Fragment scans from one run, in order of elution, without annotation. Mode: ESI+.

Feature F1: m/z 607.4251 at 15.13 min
445.0969 Th / 460,
414.2159 Th / 356,
355.0654 Th / 365,
337.1833 Th / 352,
329.1776 Th / 374,
311.1640 Th / 917,
310.1597 Th / 999,
299.0559 Th / 421,
281.0491 Th / 578,
241.0793 Th / 391,
188.0083 Th / 478,
184.0130 Th / 791,
170.9996 Th / 521,
169.9967 Th / 413

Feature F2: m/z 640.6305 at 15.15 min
640.6336 Th / 999,
607.4332 Th / 27,
606.4266 Th / 43,
605.4267 Th / 111,
508.3170 Th / 39,
507.3205 Th / 89,
387.3119 Th / 26,
385.3303 Th / 26,
372.3189 Th / 26,
371.3151 Th / 38,
331.2992 Th / 33,
330.3233 Th / 54,
329.3226 Th / 172,
311.3112 Th / 122

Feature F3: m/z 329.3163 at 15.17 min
284.2950 Th / 812,
277.8339 Th / 632,
270.2765 Th / 890,
267.8388 Th / 624,
244.8769 Th / 999,
244.7947 Th / 546,
220.8383 Th / 780,
212.8751 Th / 562,
202.8702 Th / 804,
190.8347 Th / 695,
172.8566 Th / 585,
168.8616 Th / 593,
164.8262 Th / 788,
157.9635 Th / 539

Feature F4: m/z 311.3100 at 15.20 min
256.2593 Th / 999,
209.8752 Th / 366,
205.8343 Th / 441,
190.8672 Th / 441,
190.8362 Th / 380,
185.8917 Th / 680,
184.8577 Th / 506,
172.8567 Th / 619,
168.8638 Th / 394,
167.9413 Th / 422,
164.8688 Th / 764,
164.8455 Th / 417,
162.8276 Th / 436,
151.9276 Th / 427

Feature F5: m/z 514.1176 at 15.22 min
474.0970 Th / 60,
473.0926 Th / 162,
471.7949 Th / 72,
471.0958 Th / 64,
456.0866 Th / 46,
455.0822 Th / 236,
453.7883 Th / 69,
446.1042 Th / 56,
415.2359 Th / 49,
223.9545 Th / 64,
217.9712 Th / 92,
216.9743 Th / 325,
215.9732 Th / 999,
202.9531 Th / 152

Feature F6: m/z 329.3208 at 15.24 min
329.3206 Th / 247,
325.2908 Th / 261,
308.8662 Th / 243,
306.8130 Th / 169,
286.2785 Th / 312,
285.8239 Th / 275,
285.2769 Th / 999,
272.8762 Th / 336,
267.2657 Th / 190,
262.8063 Th / 255,
245.7999 Th / 204,
244.7937 Th / 370,
183.0967 Th / 295,
174.9879 Th / 482

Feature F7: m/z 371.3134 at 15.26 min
368.3869 Th / 543,
310.1554 Th / 348,
285.0050 Th / 326,
281.1157 Th / 533,
254.0966 Th / 352,
240.0784 Th / 528,
227.1233 Th / 555,
226.0599 Th / 405,
215.9780 Th / 330,
212.0448 Th / 777,
198.0304 Th / 357,
169.9989 Th / 343,
165.0858 Th / 355,
129.0493 Th / 999

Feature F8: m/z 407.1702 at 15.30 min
387.2056 Th / 803,
370.1973 Th / 185,
369.1957 Th / 925,
364.1882 Th / 379,
346.1790 Th / 433,
329.1729 Th / 143,
328.1684 Th / 999,
311.1594 Th / 159,
310.1564 Th / 887,
268.1090 Th / 247,
254.0934 Th / 232,
240.0775 Th / 457,
226.0608 Th / 215,
212.0455 Th / 266

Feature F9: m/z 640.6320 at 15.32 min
605.4276 Th / 193,
371.3150 Th / 192,
339.1935 Th / 186,
330.3235 Th / 143,
329.3218 Th / 845,
312.3124 Th / 156,
312.1654 Th / 132,
311.3105 Th / 999,
227.2133 Th / 162,
157.1353 Th / 147,
149.0400 Th / 155,
133.0443 Th / 209,
127.0872 Th / 204,
119.0290 Th / 230

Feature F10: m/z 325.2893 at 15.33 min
279.0899 Th / 999,
243.8449 Th / 324,
242.7942 Th / 332,
233.8759 Th / 414,
207.8250 Th / 339,
203.8989 Th / 671,
201.0435 Th / 354,
190.8641 Th / 496,
185.8884 Th / 306,
180.8380 Th / 679,
173.8573 Th / 313,
172.8586 Th / 585,
162.8280 Th / 839,
130.9557 Th / 339

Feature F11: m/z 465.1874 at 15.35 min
443.2307 Th / 152,
425.2216 Th / 221,
363.2045 Th / 92,
339.1912 Th / 269,
338.1887 Th / 999,
336.1906 Th / 108,
336.1737 Th / 150,
311.1632 Th / 112,
310.1593 Th / 98,
294.1967 Th / 81,
215.9734 Th / 127,
184.0123 Th / 100,
169.9974 Th / 108,
141.9539 Th / 111

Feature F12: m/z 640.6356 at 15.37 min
640.6323 Th / 999,
605.4277 Th / 157,
507.3206 Th / 122,
405.3194 Th / 105,
387.3078 Th / 123,
371.3145 Th / 198,
331.3003 Th / 135,
330.3250 Th / 202,
329.3216 Th / 792,
312.3135 Th / 192,
311.3101 Th / 872,
143.1190 Th / 102,
133.0439 Th / 139,
119.0294 Th / 100

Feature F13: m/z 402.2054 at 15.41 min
381.1786 Th / 405,
340.1819 Th / 400,
322.1661 Th / 920,
320.7778 Th / 383,
319.1703 Th / 647,
317.1779 Th / 585,
317.1443 Th / 462,
310.1567 Th / 999,
291.0492 Th / 572,
282.1245 Th / 827,
244.1941 Th / 418,
226.0625 Th / 405,
185.0756 Th / 625,
169.9976 Th / 761

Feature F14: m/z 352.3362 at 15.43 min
270.8000 Th / 368,
261.0005 Th / 489,
258.8584 Th / 410,
242.8296 Th / 379,
232.7669 Th / 862,
227.1959 Th / 999,
218.9217 Th / 373,
214.0690 Th / 379,
212.0437 Th / 421,
190.8676 Th / 636,
184.9680 Th / 436,
172.8570 Th / 410,
127.0868 Th / 952,
125.1280 Th / 494

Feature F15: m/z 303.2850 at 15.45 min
227.1982 Th / 246,
208.8769 Th / 207,
204.9346 Th / 212,
200.8622 Th / 292,
190.9146 Th / 166,
173.8632 Th / 291,
172.8562 Th / 999,
171.8517 Th / 173,
168.0750 Th / 182,
162.8724 Th / 263,
162.8270 Th / 146,
158.9156 Th / 161,
144.8624 Th / 171,
132.9357 Th / 181

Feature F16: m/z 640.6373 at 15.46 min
640.6332 Th / 999,
606.4301 Th / 72,
605.4285 Th / 129,
508.3178 Th / 53,
507.3167 Th / 131,
406.3159 Th / 34,
403.3456 Th / 30,
373.3174 Th / 38,
371.3137 Th / 47,
331.2991 Th / 34,
330.3232 Th / 78,
329.3206 Th / 214,
311.3108 Th / 208,
133.0450 Th / 61

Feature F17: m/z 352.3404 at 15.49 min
254.9024 Th / 459,
251.0689 Th / 244,
239.2142 Th / 382,
235.8671 Th / 296,
232.7689 Th / 241,
227.1973 Th / 999,
226.8472 Th / 260,
219.9702 Th / 321,
196.0115 Th / 324,
173.9826 Th / 250,
172.9800 Th / 296,
172.8568 Th / 655,
143.1186 Th / 267,
141.1039 Th / 283

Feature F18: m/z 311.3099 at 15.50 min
286.9164 Th / 527,
256.2604 Th / 980,
225.8622 Th / 564,
223.0508 Th / 411,
220.8384 Th / 631,
200.0458 Th / 429,
196.8338 Th / 509,
185.8886 Th / 815,
174.9427 Th / 460,
169.9969 Th / 515,
168.8931 Th / 478,
164.8676 Th / 999,
138.9628 Th / 441,
126.9422 Th / 502

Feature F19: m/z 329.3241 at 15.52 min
329.3210 Th / 194,
326.2913 Th / 256,
325.2907 Th / 156,
311.3127 Th / 171,
309.2258 Th / 156,
289.1993 Th / 209,
286.2809 Th / 333,
285.2762 Th / 999,
267.2639 Th / 211,
244.7933 Th / 259,
243.8695 Th / 214,
183.0967 Th / 297,
176.9851 Th / 170,
174.9872 Th / 378

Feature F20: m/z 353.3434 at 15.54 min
336.1940 Th / 592,
291.0487 Th / 742,
281.2628 Th / 564,
235.9950 Th / 742,
227.1966 Th / 649,
225.8048 Th / 714,
224.8311 Th / 635,
219.9720 Th / 806,
206.9648 Th / 999,
199.1844 Th / 557,
191.9704 Th / 535,
190.9884 Th / 678,
172.8557 Th / 814,
115.0886 Th / 735

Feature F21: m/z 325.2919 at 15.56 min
279.0929 Th / 999,
260.8071 Th / 358,
247.9589 Th / 322,
244.7945 Th / 739,
242.7957 Th / 322,
212.0122 Th / 261,
209.1125 Th / 308,
203.9031 Th / 326,
201.0415 Th / 558,
200.8611 Th / 463,
190.8681 Th / 304,
184.8567 Th / 340,
167.0808 Th / 268,
162.8276 Th / 405

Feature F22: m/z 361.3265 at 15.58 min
358.9794 Th / 999,
357.9765 Th / 124,
340.2374 Th / 136,
326.2910 Th / 159,
325.2906 Th / 249,
323.8722 Th / 119,
303.8466 Th / 180,
300.8696 Th / 152,
295.8245 Th / 153,
275.8759 Th / 128,
261.0207 Th / 145,
239.9648 Th / 200,
229.9694 Th / 126,
116.0486 Th / 229

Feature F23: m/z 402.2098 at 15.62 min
363.1598 Th / 137,
361.8381 Th / 128,
344.8503 Th / 131,
342.8867 Th / 135,
337.1798 Th / 344,
335.1899 Th / 212,
322.1667 Th / 281,
319.1682 Th / 247,
318.1784 Th / 128,
310.1559 Th / 999,
291.0459 Th / 239,
282.1253 Th / 160,
217.0303 Th / 126,
185.0774 Th / 177

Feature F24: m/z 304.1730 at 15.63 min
284.2930 Th / 330,
283.2619 Th / 301,
280.8664 Th / 671,
266.2538 Th / 322,
262.8552 Th / 610,
227.1972 Th / 294,
221.9560 Th / 364,
217.9506 Th / 349,
217.8561 Th / 315,
200.8657 Th / 309,
194.9375 Th / 406,
190.8700 Th / 315,
183.1677 Th / 324,
172.8567 Th / 999

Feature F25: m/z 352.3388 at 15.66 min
309.1526 Th / 362,
284.2915 Th / 357,
280.1309 Th / 725,
227.2148 Th / 388,
227.1979 Th / 968,
221.9654 Th / 456,
221.8493 Th / 362,
219.9711 Th / 999,
217.9530 Th / 528,
172.8582 Th / 539,
171.9678 Th / 471,
168.9893 Th / 347,
127.0870 Th / 497,
113.9576 Th / 368

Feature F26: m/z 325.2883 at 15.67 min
297.2581 Th / 191,
285.2743 Th / 180,
279.0904 Th / 999,
245.8936 Th / 146,
244.7929 Th / 140,
242.7975 Th / 168,
217.8334 Th / 140,
202.8676 Th / 171,
201.0448 Th / 159,
200.8644 Th / 182,
177.9535 Th / 142,
174.8733 Th / 140,
172.8562 Th / 173,
162.8272 Th / 250

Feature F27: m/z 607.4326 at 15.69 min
419.7813 Th / 288,
418.0637 Th / 311,
329.1758 Th / 342,
318.9471 Th / 280,
318.7848 Th / 291,
312.1700 Th / 338,
311.1630 Th / 680,
310.1580 Th / 999,
309.1498 Th / 431,
282.0595 Th / 303,
212.0469 Th / 459,
198.0285 Th / 509,
188.0084 Th / 338,
184.0124 Th / 505

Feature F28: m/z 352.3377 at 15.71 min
280.1325 Th / 999,
252.0916 Th / 404,
236.9307 Th / 482,
229.0244 Th / 416,
224.9778 Th / 416,
219.9677 Th / 440,
211.1390 Th / 708,
201.9913 Th / 553,
200.0080 Th / 446,
173.9807 Th / 547,
172.9759 Th / 589,
161.9545 Th / 482,
155.1012 Th / 541,
127.0887 Th / 488

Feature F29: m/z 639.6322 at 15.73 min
639.6307 Th / 999,
624.4381 Th / 13,
606.4296 Th / 14,
605.4279 Th / 46,
507.3169 Th / 33,
405.3221 Th / 17,
404.3439 Th / 14,
387.3106 Th / 30,
338.1900 Th / 15,
330.3259 Th / 38,
329.3226 Th / 102,
312.3142 Th / 52,
311.3117 Th / 74,
310.1588 Th / 15

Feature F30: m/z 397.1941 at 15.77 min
314.1711 Th / 137,
313.1646 Th / 295,
311.1639 Th / 329,
310.1570 Th / 999,
268.1105 Th / 129,
266.1655 Th / 358,
254.0961 Th / 120,
240.0780 Th / 182,
226.0609 Th / 233,
212.0460 Th / 193,
195.1173 Th / 130,
184.0127 Th / 280,
169.9970 Th / 134,
141.9532 Th / 454

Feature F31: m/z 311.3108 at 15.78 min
267.1314 Th / 493,
256.2601 Th / 686,
254.9006 Th / 473,
254.8682 Th / 926,
252.1957 Th / 526,
218.8414 Th / 526,
207.9679 Th / 526,
185.8908 Th / 886,
168.8604 Th / 559,
166.8830 Th / 539,
165.9431 Th / 606,
164.8689 Th / 646,
142.9737 Th / 639,
139.9852 Th / 999

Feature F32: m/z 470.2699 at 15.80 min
416.2012 Th / 786,
339.1984 Th / 537,
338.1888 Th / 547,
292.9922 Th / 457,
272.7843 Th / 510,
268.1127 Th / 457,
254.0918 Th / 521,
226.0598 Th / 627,
212.0453 Th / 808,
210.1015 Th / 728,
198.0286 Th / 999,
169.9965 Th / 924,
159.9754 Th / 553,
141.9528 Th / 999

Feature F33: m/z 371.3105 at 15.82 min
285.8212 Th / 235,
282.1227 Th / 238,
281.1167 Th / 272,
268.1079 Th / 246,
253.0842 Th / 217,
240.0770 Th / 656,
228.1262 Th / 441,
227.1244 Th / 999,
226.0621 Th / 877,
215.9733 Th / 589,
212.0454 Th / 879,
198.0311 Th / 467,
184.0123 Th / 233,
129.0493 Th / 453

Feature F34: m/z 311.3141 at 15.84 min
256.2597 Th / 999,
237.8767 Th / 591,
225.8364 Th / 338,
196.9552 Th / 311,
184.8583 Th / 500,
182.8800 Th / 349,
174.9571 Th / 328,
170.8781 Th / 354,
165.9411 Th / 398,
164.8677 Th / 687,
163.1443 Th / 317,
155.1357 Th / 338,
146.9905 Th / 311,
145.9221 Th / 322

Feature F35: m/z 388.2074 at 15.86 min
386.2830 Th / 100,
371.3165 Th / 111,
346.1795 Th / 143,
329.1740 Th / 122,
311.1619 Th / 180,
310.1577 Th / 186,
279.1559 Th / 104,
259.1877 Th / 318,
195.1160 Th / 126,
169.9974 Th / 133,
167.0286 Th / 309,
150.0210 Th / 132,
149.0177 Th / 999,
129.0490 Th / 392

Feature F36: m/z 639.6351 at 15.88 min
639.6265 Th / 205,
606.4339 Th / 166,
331.2969 Th / 155,
329.3212 Th / 817,
312.3123 Th / 381,
311.3106 Th / 999,
309.2983 Th / 220,
287.2751 Th / 154,
171.1510 Th / 238,
157.1366 Th / 155,
151.0177 Th / 177,
134.0465 Th / 164,
133.0440 Th / 203,
119.0294 Th / 493

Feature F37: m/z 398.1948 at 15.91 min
336.1716 Th / 114,
319.1714 Th / 113,
313.1659 Th / 138,
311.1600 Th / 145,
310.1572 Th / 999,
268.1096 Th / 120,
266.1663 Th / 343,
254.0917 Th / 118,
240.0769 Th / 185,
226.0603 Th / 196,
224.1192 Th / 124,
188.0086 Th / 125,
184.0139 Th / 245,
169.9973 Th / 187

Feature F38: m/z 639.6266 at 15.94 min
405.3204 Th / 175,
371.3166 Th / 142,
330.3258 Th / 166,
329.3223 Th / 939,
313.3051 Th / 183,
312.3141 Th / 344,
311.3106 Th / 999,
309.2943 Th / 145,
227.2167 Th / 238,
213.1990 Th / 152,
150.0387 Th / 157,
149.0389 Th / 323,
133.0435 Th / 434,
119.0305 Th / 203

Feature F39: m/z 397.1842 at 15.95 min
335.1882 Th / 182,
319.1711 Th / 212,
315.1618 Th / 179,
313.1670 Th / 532,
311.1599 Th / 225,
310.1566 Th / 999,
266.1676 Th / 440,
254.0894 Th / 188,
240.0770 Th / 356,
226.0620 Th / 258,
195.1181 Th / 412,
184.0136 Th / 312,
169.9967 Th / 433,
141.9529 Th / 614

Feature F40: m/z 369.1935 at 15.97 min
363.2329 Th / 167,
328.1635 Th / 297,
310.1548 Th / 202,
268.1107 Th / 181,
254.0926 Th / 499,
253.9986 Th / 140,
240.0759 Th / 629,
227.1244 Th / 999,
226.0614 Th / 297,
215.9728 Th / 530,
212.0463 Th / 308,
198.0294 Th / 182,
184.0132 Th / 165,
129.0486 Th / 628

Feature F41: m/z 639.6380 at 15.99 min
639.6300 Th / 999,
605.4280 Th / 68,
507.3202 Th / 57,
405.3202 Th / 36,
387.3085 Th / 59,
371.3144 Th / 49,
331.3047 Th / 37,
330.3239 Th / 103,
329.3216 Th / 328,
313.2921 Th / 50,
312.3137 Th / 84,
311.3112 Th / 378,
149.0398 Th / 37,
133.0442 Th / 69

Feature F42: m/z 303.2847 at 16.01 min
204.9337 Th / 244,
204.9141 Th / 339,
203.9362 Th / 147,
200.8626 Th / 194,
198.8676 Th / 150,
190.8698 Th / 215,
174.9816 Th / 177,
172.8568 Th / 999,
166.9417 Th / 223,
163.8731 Th / 152,
149.9256 Th / 166,
148.9299 Th / 139,
130.9185 Th / 214,
128.8680 Th / 152

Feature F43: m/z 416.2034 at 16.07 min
413.2709 Th / 330,
397.2943 Th / 616,
396.2717 Th / 286,
378.2094 Th / 306,
364.1916 Th / 333,
339.1954 Th / 713,
332.8054 Th / 343,
328.1631 Th / 269,
312.1717 Th / 397,
311.1574 Th / 999,
310.1573 Th / 945,
282.1232 Th / 289,
271.1502 Th / 740,
141.9532 Th / 310

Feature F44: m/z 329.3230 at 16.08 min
272.8784 Th / 999,
270.2749 Th / 514,
254.8638 Th / 742,
227.8112 Th / 632,
207.0265 Th / 602,
191.9351 Th / 478,
190.9278 Th / 521,
184.9048 Th / 624,
181.8717 Th / 646,
172.8569 Th / 661,
171.8713 Th / 551,
169.0103 Th / 500,
163.1402 Th / 580,
155.9686 Th / 558

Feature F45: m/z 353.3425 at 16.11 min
302.8467 Th / 407,
281.2677 Th / 568,
280.1379 Th / 539,
249.8297 Th / 401,
249.2534 Th / 808,
236.9483 Th / 419,
227.1984 Th / 999,
221.9629 Th / 437,
214.8685 Th / 395,
172.8564 Th / 688,
171.9680 Th / 700,
155.1022 Th / 592,
129.1022 Th / 431,
116.0470 Th / 389

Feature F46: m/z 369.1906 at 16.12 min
320.7822 Th / 384,
287.8014 Th / 480,
280.8077 Th / 406,
280.1906 Th / 412,
267.1008 Th / 502,
253.8654 Th / 463,
222.8476 Th / 531,
202.9516 Th / 734,
201.8606 Th / 485,
200.9585 Th / 401,
199.7936 Th / 378,
190.8662 Th / 559,
169.9963 Th / 999,
155.9811 Th / 525

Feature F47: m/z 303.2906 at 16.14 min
273.8276 Th / 195,
246.8264 Th / 183,
245.8626 Th / 203,
242.2446 Th / 332,
227.1972 Th / 427,
204.9322 Th / 186,
200.8637 Th / 455,
198.8739 Th / 212,
191.9832 Th / 177,
188.9004 Th / 289,
177.9660 Th / 232,
172.8577 Th / 999,
143.8549 Th / 206,
128.8657 Th / 283

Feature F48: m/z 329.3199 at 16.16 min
325.2896 Th / 449,
286.2791 Th / 881,
285.2757 Th / 999,
281.0501 Th / 550,
272.8778 Th / 775,
270.2760 Th / 507,
265.2518 Th / 443,
256.8646 Th / 534,
255.2289 Th / 636,
254.8658 Th / 876,
247.8903 Th / 673,
207.9399 Th / 497,
183.0989 Th / 502,
169.9952 Th / 475

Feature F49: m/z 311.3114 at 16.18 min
297.2174 Th / 336,
279.2303 Th / 701,
277.2125 Th / 469,
273.8814 Th / 294,
272.8706 Th / 324,
258.8607 Th / 297,
256.2627 Th / 999,
255.8645 Th / 835,
254.8651 Th / 347,
241.0748 Th / 317,
214.0313 Th / 305,
197.9515 Th / 324,
186.8734 Th / 385,
135.1115 Th / 343

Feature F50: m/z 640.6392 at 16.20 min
640.6298 Th / 191,
605.4266 Th / 192,
371.3148 Th / 235,
330.3244 Th / 299,
329.3205 Th / 999,
311.3103 Th / 933,
309.2976 Th / 191,
295.2797 Th / 200,
241.2322 Th / 207,
199.1832 Th / 321,
149.0397 Th / 250,
133.0438 Th / 370,
127.0879 Th / 205,
119.0288 Th / 435

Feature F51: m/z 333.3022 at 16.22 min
331.2662 Th / 632,
313.2030 Th / 999,
295.1965 Th / 599,
258.8598 Th / 449,
255.2286 Th / 379,
254.8671 Th / 909,
252.8718 Th / 367,
250.8463 Th / 334,
227.2000 Th / 359,
205.1019 Th / 416,
201.9867 Th / 457,
172.8558 Th / 485,
171.1333 Th / 355,
151.0911 Th / 379

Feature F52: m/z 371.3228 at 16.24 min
368.3861 Th / 450,
327.2068 Th / 386,
325.1927 Th / 423,
281.1174 Th / 516,
254.0934 Th / 579,
253.9962 Th / 679,
227.1234 Th / 636,
226.0626 Th / 603,
216.9734 Th / 336,
215.9729 Th / 999,
202.9525 Th / 340,
198.0297 Th / 569,
184.0155 Th / 326,
129.0502 Th / 659

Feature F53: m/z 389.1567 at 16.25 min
369.2115 Th / 200,
327.1796 Th / 117,
311.1651 Th / 211,
310.1561 Th / 178,
259.1863 Th / 367,
243.1922 Th / 115,
242.1805 Th / 176,
241.1772 Th / 121,
195.1184 Th / 123,
167.0291 Th / 427,
150.0224 Th / 154,
149.0175 Th / 999,
147.0600 Th / 195,
129.0484 Th / 306

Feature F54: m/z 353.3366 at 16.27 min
353.3409 Th / 104,
331.3225 Th / 52,
330.3240 Th / 256,
329.3218 Th / 999,
313.3110 Th / 41,
312.3130 Th / 256,
311.3107 Th / 999,
309.2958 Th / 72,
259.2413 Th / 52,
241.2313 Th / 70,
227.2142 Th / 52,
199.1843 Th / 42,
185.1664 Th / 55,
127.0881 Th / 45

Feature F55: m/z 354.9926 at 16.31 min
353.3411 Th / 96,
352.3381 Th / 317,
331.3236 Th / 49,
330.3247 Th / 262,
329.3220 Th / 999,
313.3113 Th / 42,
312.3135 Th / 307,
311.3110 Th / 837,
309.2939 Th / 108,
259.2427 Th / 63,
241.2309 Th / 46,
227.2138 Th / 58,
213.2002 Th / 76,
171.1513 Th / 43

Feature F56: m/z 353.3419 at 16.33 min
336.1934 Th / 897,
295.1925 Th / 882,
234.7617 Th / 497,
232.7635 Th / 390,
227.1963 Th / 478,
222.9617 Th / 370,
219.9737 Th / 999,
206.9619 Th / 595,
155.9801 Th / 429,
147.1135 Th / 570,
142.0030 Th / 361,
125.1256 Th / 502,
116.0455 Th / 375,
113.0726 Th / 717

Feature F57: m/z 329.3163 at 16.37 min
326.2920 Th / 191,
311.3098 Th / 179,
286.2780 Th / 243,
285.2744 Th / 999,
270.2758 Th / 245,
256.8341 Th / 131,
254.8674 Th / 185,
249.8268 Th / 160,
247.8341 Th / 132,
246.8579 Th / 194,
244.7924 Th / 503,
225.8347 Th / 155,
183.0977 Th / 199,
174.9880 Th / 385

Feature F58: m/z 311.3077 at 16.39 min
279.2274 Th / 865,
256.2581 Th / 881,
254.8678 Th / 724,
234.9119 Th / 700,
212.8617 Th / 645,
210.8747 Th / 999,
190.8662 Th / 606,
183.0284 Th / 574,
182.0339 Th / 858,
159.9771 Th / 669,
135.1116 Th / 747,
119.9962 Th / 551,
116.9423 Th / 543,
116.0493 Th / 543

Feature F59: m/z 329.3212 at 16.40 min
270.2748 Th / 522,
249.8278 Th / 850,
246.8707 Th / 500,
244.9403 Th / 470,
227.1953 Th / 529,
208.9386 Th / 492,
207.0276 Th / 999,
202.9523 Th / 552,
193.8792 Th / 485,
190.8315 Th / 641,
172.8574 Th / 671,
165.9433 Th / 641,
149.1273 Th / 485,
122.0623 Th / 649

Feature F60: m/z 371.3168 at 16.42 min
328.1648 Th / 324,
327.2079 Th / 218,
310.1571 Th / 332,
308.1404 Th / 196,
254.0927 Th / 384,
227.1246 Th / 999,
226.0615 Th / 757,
215.9728 Th / 211,
212.0447 Th / 372,
198.0291 Th / 425,
184.0150 Th / 319,
169.9965 Th / 215,
165.0860 Th / 200,
129.0497 Th / 384

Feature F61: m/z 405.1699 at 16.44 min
387.2055 Th / 719,
381.1693 Th / 161,
369.1960 Th / 628,
367.2000 Th / 168,
364.1895 Th / 273,
346.1770 Th / 280,
328.1680 Th / 999,
319.1725 Th / 157,
310.1567 Th / 817,
282.1251 Th / 165,
240.0759 Th / 278,
226.0596 Th / 195,
212.0454 Th / 162,
185.0764 Th / 153

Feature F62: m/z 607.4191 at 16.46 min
477.1296 Th / 262,
337.1856 Th / 244,
329.1783 Th / 344,
321.0600 Th / 244,
313.9123 Th / 290,
311.1645 Th / 999,
310.1591 Th / 592,
309.1634 Th / 255,
270.0897 Th / 234,
221.0812 Th / 453,
212.0450 Th / 620,
184.0121 Th / 545,
169.9972 Th / 241,
141.9649 Th / 333

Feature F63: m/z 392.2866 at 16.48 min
377.3257 Th / 190,
369.2084 Th / 205,
351.1977 Th / 169,
336.1728 Th / 277,
329.1754 Th / 272,
313.1648 Th / 506,
312.1680 Th / 170,
311.1655 Th / 355,
310.1575 Th / 654,
309.1666 Th / 180,
195.1179 Th / 201,
167.0288 Th / 424,
150.0213 Th / 165,
149.0182 Th / 999

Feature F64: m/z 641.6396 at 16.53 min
641.6347 Th / 196,
639.6310 Th / 999,
606.4293 Th / 57,
605.4285 Th / 93,
405.3204 Th / 67,
387.3105 Th / 90,
371.3129 Th / 78,
331.2995 Th / 52,
330.3248 Th / 140,
329.3218 Th / 504,
312.3134 Th / 152,
311.3098 Th / 478,
149.0394 Th / 90,
133.0444 Th / 68

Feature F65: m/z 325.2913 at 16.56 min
285.2744 Th / 345,
280.0922 Th / 386,
279.0905 Th / 999,
244.7913 Th / 415,
226.8893 Th / 292,
201.0451 Th / 312,
199.0036 Th / 251,
190.9618 Th / 292,
190.8345 Th / 333,
189.9541 Th / 247,
187.8746 Th / 259,
172.8560 Th / 345,
172.1358 Th / 325,
159.0738 Th / 263

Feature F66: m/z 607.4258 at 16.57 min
602.4192 Th / 228,
585.1846 Th / 145,
584.4070 Th / 335,
567.4004 Th / 349,
566.3962 Th / 176,
522.3119 Th / 195,
501.7273 Th / 174,
478.2673 Th / 194,
414.2220 Th / 143,
314.0785 Th / 147,
311.1600 Th / 215,
310.1573 Th / 999,
282.2810 Th / 147,
184.0117 Th / 157

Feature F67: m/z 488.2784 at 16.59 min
465.1865 Th / 578,
448.1000 Th / 407,
442.1690 Th / 559,
427.1496 Th / 309,
410.1923 Th / 334,
406.1508 Th / 374,
387.2086 Th / 498,
369.1965 Th / 530,
367.1987 Th / 312,
310.8834 Th / 341,
310.1578 Th / 628,
307.1879 Th / 330,
215.9726 Th / 999,
191.9715 Th / 519

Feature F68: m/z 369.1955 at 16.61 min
363.2291 Th / 198,
327.2089 Th / 165,
282.1262 Th / 162,
254.0933 Th / 319,
241.0785 Th / 121,
240.0768 Th / 472,
227.1238 Th / 999,
226.0617 Th / 263,
215.9731 Th / 269,
212.0457 Th / 246,
198.0270 Th / 132,
184.0121 Th / 357,
165.0865 Th / 211,
129.0484 Th / 164

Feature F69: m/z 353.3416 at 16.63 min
330.3232 Th / 241,
329.3219 Th / 910,
312.3145 Th / 286,
311.3111 Th / 999,
309.2938 Th / 206,
291.0464 Th / 157,
259.2414 Th / 178,
241.2299 Th / 277,
227.2162 Th / 169,
213.2001 Th / 204,
185.1674 Th / 217,
157.1353 Th / 174,
143.1192 Th / 195,
127.0876 Th / 256

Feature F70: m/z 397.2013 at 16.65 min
337.1753 Th / 141,
336.1744 Th / 233,
329.1758 Th / 133,
313.1647 Th / 328,
312.1655 Th / 136,
311.1615 Th / 230,
310.1573 Th / 999,
266.1670 Th / 359,
252.0793 Th / 133,
226.0602 Th / 249,
224.1196 Th / 226,
198.0287 Th / 324,
169.9977 Th / 146,
141.9523 Th / 189

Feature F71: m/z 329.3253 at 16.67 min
266.9131 Th / 571,
244.8799 Th / 482,
232.8300 Th / 544,
227.8683 Th / 612,
218.8621 Th / 605,
217.8925 Th / 449,
200.0457 Th / 455,
198.9365 Th / 435,
191.9397 Th / 727,
189.9534 Th / 435,
189.8602 Th / 999,
174.8740 Th / 462,
171.1067 Th / 510,
166.8967 Th / 455

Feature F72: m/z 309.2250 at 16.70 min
266.2094 Th / 419,
227.1958 Th / 999,
223.8910 Th / 516,
202.8676 Th / 438,
190.8674 Th / 438,
190.0096 Th / 458,
167.1347 Th / 425,
162.8734 Th / 780,
161.0926 Th / 438,
145.9619 Th / 593,
145.0109 Th / 651,
141.9457 Th / 477,
135.1092 Th / 425,
113.8653 Th / 438

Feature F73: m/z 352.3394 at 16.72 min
280.1331 Th / 438,
254.8640 Th / 232,
229.0045 Th / 303,
227.1966 Th / 999,
219.9714 Th / 389,
211.1836 Th / 281,
209.9436 Th / 236,
199.9744 Th / 333,
165.9720 Th / 307,
158.9598 Th / 232,
143.1203 Th / 228,
135.9148 Th / 236,
128.0875 Th / 232,
113.0721 Th / 393

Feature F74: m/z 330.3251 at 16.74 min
328.3361 Th / 661,
313.2715 Th / 362,
312.3171 Th / 326,
311.3094 Th / 625,
286.2782 Th / 845,
285.2756 Th / 951,
282.2761 Th / 350,
273.2609 Th / 326,
270.2784 Th / 326,
245.8911 Th / 305,
244.7926 Th / 441,
189.1616 Th / 380,
174.9869 Th / 999,
141.9525 Th / 281

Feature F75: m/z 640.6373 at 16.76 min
640.6332 Th / 999,
608.4364 Th / 28,
607.4294 Th / 27,
606.4329 Th / 31,
605.4267 Th / 74,
507.3169 Th / 57,
403.3410 Th / 33,
388.3116 Th / 32,
387.3078 Th / 34,
371.3142 Th / 75,
329.3206 Th / 210,
312.3148 Th / 36,
311.3116 Th / 192,
133.0441 Th / 54

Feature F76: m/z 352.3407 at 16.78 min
312.3196 Th / 425,
280.1340 Th / 528,
250.7952 Th / 619,
227.1951 Th / 625,
224.8528 Th / 528,
217.9550 Th / 503,
213.2001 Th / 438,
210.0304 Th / 877,
209.8716 Th / 406,
201.9695 Th / 412,
191.9921 Th / 458,
159.9741 Th / 438,
147.1113 Th / 425,
127.0871 Th / 999

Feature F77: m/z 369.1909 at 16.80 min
243.0523 Th / 503,
239.9458 Th / 645,
223.8806 Th / 515,
202.9534 Th / 503,
200.9763 Th / 490,
198.0300 Th / 546,
188.9832 Th / 595,
184.0126 Th / 478,
173.9932 Th / 465,
169.9977 Th / 999,
155.9819 Th / 614,
131.9231 Th / 639,
130.9561 Th / 472,
111.0395 Th / 757

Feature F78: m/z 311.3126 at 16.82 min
280.2310 Th / 387,
279.8867 Th / 321,
279.2292 Th / 582,
277.2144 Th / 476,
272.8764 Th / 299,
270.2785 Th / 387,
256.2596 Th / 999,
254.8638 Th / 826,
247.8880 Th / 387,
227.8793 Th / 273,
223.8718 Th / 365,
212.0459 Th / 424,
165.9423 Th / 335,
164.8665 Th / 335

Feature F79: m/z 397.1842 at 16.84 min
329.1793 Th / 350,
319.1695 Th / 377,
311.1629 Th / 518,
309.1452 Th / 336,
306.8399 Th / 384,
242.9360 Th / 336,
227.1962 Th / 817,
199.0209 Th / 377,
170.9998 Th / 380,
169.9979 Th / 999,
157.9429 Th / 332,
155.9812 Th / 332,
142.0024 Th / 444,
141.9527 Th / 563

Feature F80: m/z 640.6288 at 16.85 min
640.6333 Th / 999,
606.4290 Th / 67,
605.4321 Th / 44,
507.3162 Th / 90,
405.3195 Th / 89,
387.3128 Th / 67,
371.3136 Th / 63,
331.3024 Th / 46,
330.3240 Th / 121,
329.3221 Th / 305,
313.2903 Th / 24,
312.3131 Th / 93,
311.3102 Th / 278,
239.2334 Th / 34

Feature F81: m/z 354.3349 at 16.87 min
352.3377 Th / 459,
331.3218 Th / 54,
330.3239 Th / 327,
329.3216 Th / 999,
313.3111 Th / 46,
312.3130 Th / 265,
311.3103 Th / 910,
309.2946 Th / 72,
241.2310 Th / 50,
227.2144 Th / 74,
199.1826 Th / 62,
185.1663 Th / 47,
171.1517 Th / 49,
127.0883 Th / 52

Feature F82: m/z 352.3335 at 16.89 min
309.1673 Th / 464,
295.1895 Th / 423,
279.0959 Th / 400,
278.1557 Th / 564,
252.8694 Th / 417,
238.9526 Th / 382,
227.1951 Th / 999,
221.9652 Th / 447,
192.9953 Th / 464,
191.8574 Th / 423,
185.9511 Th / 364,
173.9826 Th / 488,
157.1377 Th / 458,
145.9511 Th / 364

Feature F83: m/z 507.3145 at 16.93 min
507.3149 Th / 34,
482.0764 Th / 31,
468.0660 Th / 29,
464.8483 Th / 33,
464.0695 Th / 41,
446.0599 Th / 29,
445.0549 Th / 61,
397.2232 Th / 30,
309.1491 Th / 36,
233.9818 Th / 105,
216.9743 Th / 145,
215.9727 Th / 999,
213.9775 Th / 122,
202.9532 Th / 32

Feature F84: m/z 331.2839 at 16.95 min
329.3233 Th / 656,
328.3371 Th / 999,
313.2626 Th / 571,
311.3109 Th / 310,
295.1898 Th / 350,
286.2816 Th / 387,
283.2835 Th / 339,
270.8875 Th / 306,
261.8848 Th / 446,
255.2286 Th / 582,
252.8696 Th / 313,
227.1959 Th / 453,
176.9826 Th / 461,
174.9883 Th / 704

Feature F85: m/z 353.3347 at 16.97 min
330.3255 Th / 232,
329.3212 Th / 907,
312.3141 Th / 239,
311.3108 Th / 999,
309.2965 Th / 317,
255.2479 Th / 118,
245.2251 Th / 210,
241.2308 Th / 212,
227.2155 Th / 169,
199.1828 Th / 181,
185.1665 Th / 237,
171.1503 Th / 123,
157.1358 Th / 190,
127.0877 Th / 167

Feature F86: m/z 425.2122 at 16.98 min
407.1690 Th / 118,
406.1759 Th / 165,
405.1707 Th / 575,
387.2064 Th / 111,
387.1619 Th / 399,
364.1402 Th / 139,
346.1352 Th / 277,
339.1912 Th / 150,
338.1896 Th / 403,
311.1614 Th / 189,
310.1570 Th / 999,
294.1980 Th / 154,
266.1665 Th / 189,
239.1485 Th / 105

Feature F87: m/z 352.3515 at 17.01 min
259.2394 Th / 506,
256.2612 Th / 631,
227.1943 Th / 999,
225.2000 Th / 659,
219.9708 Th / 784,
207.8188 Th / 500,
173.1063 Th / 548,
172.9504 Th / 493,
172.8550 Th / 715,
172.1258 Th / 603,
145.1166 Th / 708,
130.9953 Th / 652,
129.1042 Th / 999,
127.0882 Th / 687

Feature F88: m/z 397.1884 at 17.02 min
338.1850 Th / 264,
336.1719 Th / 193,
316.1595 Th / 176,
313.1642 Th / 411,
311.1597 Th / 288,
310.1566 Th / 999,
268.1081 Th / 292,
266.1655 Th / 372,
240.0767 Th / 210,
226.0623 Th / 185,
195.1180 Th / 176,
184.0121 Th / 294,
169.9990 Th / 187,
141.9530 Th / 593

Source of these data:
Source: Aspergillus fumigatus
Acquired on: impact II
Study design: Aspergillus fumigatus CBS144.89 was grown in three different media (AF6, YPD and EG:JM). The design compares metabolite profiles across media.
Sample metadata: strain: CBS144.89; medium: EG:JM
Project: Aspergillus fumigatus CBS144.89 in different media
